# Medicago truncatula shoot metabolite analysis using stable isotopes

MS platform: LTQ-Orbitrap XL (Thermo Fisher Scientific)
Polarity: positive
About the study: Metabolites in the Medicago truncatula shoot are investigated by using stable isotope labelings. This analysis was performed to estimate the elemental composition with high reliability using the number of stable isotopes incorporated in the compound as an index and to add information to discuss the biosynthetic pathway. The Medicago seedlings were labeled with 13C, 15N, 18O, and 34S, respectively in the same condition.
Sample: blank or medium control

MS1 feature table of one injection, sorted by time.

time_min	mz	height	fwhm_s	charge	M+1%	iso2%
42.39	645.311	1.3e4	18	-	-	-
42.39	155.143	1.2e4	18	-	-	-
42.42	395.171	2.5e4	7	-	-	-
42.42	601.519	1.5e4	13	-	-	-
42.42	178.036	1.3e4	27	-	-	-
42.42	865.531	1.1e4	9	-	-	-
42.45	802.537	1.7e4	94	-	-	-
42.45	435.251	1.6e4	67	-	-	-
42.45	854.768	1.3e4	29	-	-	-
42.45	345.153	1.1e4	11	-	-	-
42.48	782.604	1.9e4	42	-	-	-
42.48	629.315	1.5e4	86	-	-	-
42.48	856.774	1.4e4	20	-	-	-
42.48	320.207	1.3e4	15	-	-	-
42.48	910.530	1.3e4	36	-	-	-
42.50	411.770	2.9e4	13	-	-	-
42.50	101.060	1.7e4	11	-	-	-
42.50	853.765	1.5e4	20	-	-	-
42.50	346.286	1.4e4	78	-	-	-
42.50	111.081	1.3e4	22	-	-	-
42.50	478.266	1.2e4	11	-	-	-
42.54	430.390	1.9e4	9	-	-	-
42.54	397.755	1.9e4	167	-	-	-
42.54	606.386	1.7e4	191	-	-	-
42.54	346.223	1.3e4	15	-	-	-
42.54	771.649	1.2e4	51	-	-	-
42.54	440.268	1.2e4	13	-	-	-
42.54	577.297	1.1e4	13	-	-	-
42.54	783.547	1.1e4	16	-	-	-
42.57	566.318	2.2e4	383	-	-	-
42.57	200.285	2.2e4	49	-	-	-
42.57	323.147	1.4e4	52	-	-	-
42.57	577.329	1.4e4	9	-	-	-
42.57	729.472	1.4e4	22	-	-	-
42.57	327.142	1.4e4	47	-	-	-
42.57	293.212	1.3e4	25	-	-	-
42.57	188.604	1.2e4	115	-	-	-
42.57	153.091	1.1e4	24	-	-	-
42.60	599.488	1.7e4	24	-	-	-
42.60	357.153	1.6e4	63	-	-	-
42.60	629.382	1.4e4	42	-	-	-
42.60	394.299	1.3e4	42	-	-	-
42.60	577.145	1.3e4	13	-	-	-
42.60	536.308	1.3e4	33	-	-	-
42.60	780.618	1.3e4	22	-	-	-
42.60	253.217	1.2e4	36	-	-	-
42.60	717.440	1.1e4	33	-	-	-
42.60	227.128	1.1e4	13	-	-	-
42.63	356.218	2.7e4	38	-	-	-
42.63	592.370	1.3e4	13	-	-	-
42.63	181.123	1.2e4	22	-	-	-
42.63	390.249	1.1e4	33	-	-	-
42.66	511.252	1.6e4	65	-	-	-
42.69	368.218	2.2e4	303	-	-	-
42.69	624.360	1.5e4	7	-	-	-
42.69	590.354	1.5e4	25	-	-	-
42.69	522.292	1.4e4	133	-	-	-
42.69	215.127	1.2e4	15	-	-	-
42.69	378.249	1.2e4	11	-	-	-
42.69	564.339	1.0e4	15	-	-	-
42.69	439.194	9.9e3	13	-	-	-
42.72	758.634	3.5e4	16	-	-	-
42.72	274.160	1.4e4	24	-	-	-
42.72	731.487	1.4e4	76	-	-	-
42.72	188.606	1.3e4	401	-	-	-
42.72	480.281	1.2e4	36	-	-	-
42.72	601.284	1.2e4	13	-	-	-
42.72	927.270	1.1e4	16	-	-	-
42.75	411.768	2.4e4	41	-	-	-
42.75	321.240	2.1e4	22	-	-	-
42.75	621.377	1.7e4	133	-	-	-
42.75	855.501	1.4e4	131	-	-	-
42.75	113.964	1.3e4	9	-	-	-
42.75	423.200	1.3e4	18	-	-	-
42.75	865.530	1.2e4	20	-	-	-
42.75	526.287	1.2e4	41	-	-	-
42.75	855.771	1.1e4	20	-	-	-
42.75	591.300	1.1e4	27	-	-	-
42.75	292.206	1.0e4	20	-	-	-
42.75	440.286	9.4e3	14	-	-	-
42.78	123.092	2.1e4	303	-	-	-
42.78	115.076	1.8e4	169	-	-	-
42.78	434.276	1.5e4	132	-	-	-
42.78	761.517	1.5e4	14	-	-	-
42.78	577.105	1.5e4	11	-	-	-
42.78	197.081	1.4e4	14	-	-	-
42.78	139.076	1.2e4	41	-	-	-
42.78	612.182	1.1e4	14	-	-	-
42.84	212.632	1.8e4	66	-	-	-
42.84	478.302	1.5e4	78	-	-	-
42.84	789.547	1.5e4	49	2	84	-
42.84	490.302	1.1e4	22	-	-	-
42.87	580.367	2.4e4	53	-	-	-
42.87	758.501	1.7e4	82	-	-	-
42.87	568.334	1.4e4	25	-	-	-
42.87	853.764	1.4e4	13	-	-	-
42.87	412.778	1.3e4	29	-	-	-
42.87	427.231	1.2e4	16	-	-	-
42.87	295.152	1.2e4	40	-	-	-
42.87	513.268	1.2e4	13	-	-	-
42.87	143.107	1.1e4	14	-	-	-
42.87	188.601	1.1e4	47	-	-	-
42.90	200.287	2.0e4	45	-	-	-
42.90	539.283	1.3e4	16	-	-	-
42.90	692.515	1.1e4	11	-	-	-
42.93	647.326	1.5e4	23	-	-	-
42.93	624.360	1.5e4	76	-	-	-
42.93	418.749	1.4e4	11	-	-	-
42.93	798.668	1.3e4	41	-	-	-
42.93	409.220	1.3e4	7	-	-	-
42.93	278.191	1.2e4	23	-	-	-
42.93	178.036	1.2e4	11	-	-	-
42.93	151.097	1.1e4	18	-	-	-
42.93	311.147	1.1e4	9	-	-	-
42.93	587.305	1.0e4	16	-	-	-
42.96	720.479	1.8e4	16	-	-	-
42.96	806.695	1.5e4	45	-	-	-
42.96	288.236	1.4e4	23	-	-	-
42.96	910.530	1.3e4	23	-	-	-
42.96	193.144	1.2e4	52	-	-	-
42.96	593.382	1.1e4	40	-	-	-
42.96	125.071	1.1e4	20	-	-	-
42.96	236.144	1.0e4	18	-	-	-
42.99	758.608	3.3e4	27	-	-	-
42.99	758.521	2.3e4	34	-	-	-
42.99	806.571	1.9e4	389	-	-	-
42.99	608.365	1.5e4	54	-	-	-
42.99	701.440	1.3e4	27	-	-	-
42.99	706.475	1.3e4	23	-	-	-
42.99	329.269	1.3e4	11	-	-	-
42.99	816.652	1.1e4	16	-	-	-
42.99	195.123	1.1e4	9	-	-	-
43.02	740.545	3.6e4	407	-	-	-
43.02	782.645	2.6e4	125	-	-	-
43.02	782.536	2.2e4	97	-	-	-
43.02	235.170	1.7e4	25	-	-	-
43.02	527.247	1.5e4	36	-	-	-
43.02	101.060	1.3e4	45	-	-	-
43.05	551.372	3.3e4	272	-	-	-
43.05	629.315	1.9e4	61	-	-	-
43.05	712.465	1.7e4	27	-	-	-
43.05	721.503	1.3e4	46	-	-	-
43.08	188.619	1.7e4	840	-	-	-
43.08	188.614	1.6e4	757	-	-	-
43.08	374.218	1.2e4	34	-	-	-
43.08	927.269	1.2e4	20	-	-	-
43.11	782.594	3.2e4	54	1	36	-
43.11	759.601	2.4e4	58	-	-	-
43.11	741.548	1.5e4	233	-	-	-
43.11	606.350	1.3e4	25	-	-	-
43.11	631.331	1.0e4	16	-	-	-
43.14	411.769	2.4e4	34	-	-	-
43.14	746.508	1.4e4	123	-	-	-
43.14	255.232	1.3e4	27	-	-	-
43.14	427.195	1.3e4	34	-	-	-
43.14	183.102	1.2e4	21	-	-	-
43.17	557.294	2.1e4	504	-	-	-
43.17	577.048	1.6e4	16	-	-	-
43.17	764.546	1.3e4	25	-	-	-
43.17	346.223	1.3e4	23	-	-	-
43.17	513.268	1.3e4	20	-	-	-
43.17	501.268	1.2e4	28	-	-	-
43.17	184.986	1.2e4	9	-	-	-
43.17	383.204	1.1e4	16	-	-	-
43.20	320.256	2.3e4	9	-	-	-
43.20	571.274	2.2e4	506	-	-	-
43.20	394.746	1.9e4	29	-	-	-
43.20	285.225	1.8e4	216	-	-	-
43.20	167.034	1.3e4	14	-	-	-
43.20	279.127	1.2e4	19	-	-	-
43.20	604.370	1.2e4	14	-	-	-
43.23	758.617	2.2e4	39	-	-	-
43.23	570.386	1.9e4	168	-	-	-
43.23	149.024	1.6e4	153	-	-	-
43.23	534.328	1.3e4	43	-	-	-
43.23	435.252	1.1e4	18	-	-	-
43.26	758.529	2.2e4	19	-	-	-
43.26	655.553	1.4e4	29	-	-	-
43.26	577.592	1.2e4	18	-	-	-
43.29	112.018	2.2e4	176	-	-	-
43.29	188.617	1.6e4	775	-	-	-
43.29	737.498	1.5e4	193	-	-	-
43.29	171.138	1.3e4	32	-	-	-
43.32	758.634	4.0e4	48	-	-	-
43.32	712.488	1.5e4	72	-	-	-
43.32	771.649	1.4e4	23	-	-	-
43.32	601.517	1.4e4	54	-	-	-
43.32	539.284	1.3e4	14	-	-	-
43.32	568.334	1.3e4	20	-	-	-
43.32	838.543	1.2e4	12	-	-	-
43.32	345.153	1.2e4	19	-	-	-
43.32	422.239	1.0e4	23	-	-	-
43.34	326.379	1.7e4	14	-	-	-
43.34	273.168	1.6e4	14	-	-	-
43.34	621.377	1.6e4	81	-	-	-
43.34	439.231	1.4e4	12	-	-	-
43.34	708.491	1.3e4	51	-	-	-
43.34	591.300	1.3e4	27	-	-	-
43.34	207.159	1.2e4	59	-	-	-
43.37	524.308	1.5e4	76	-	-	-
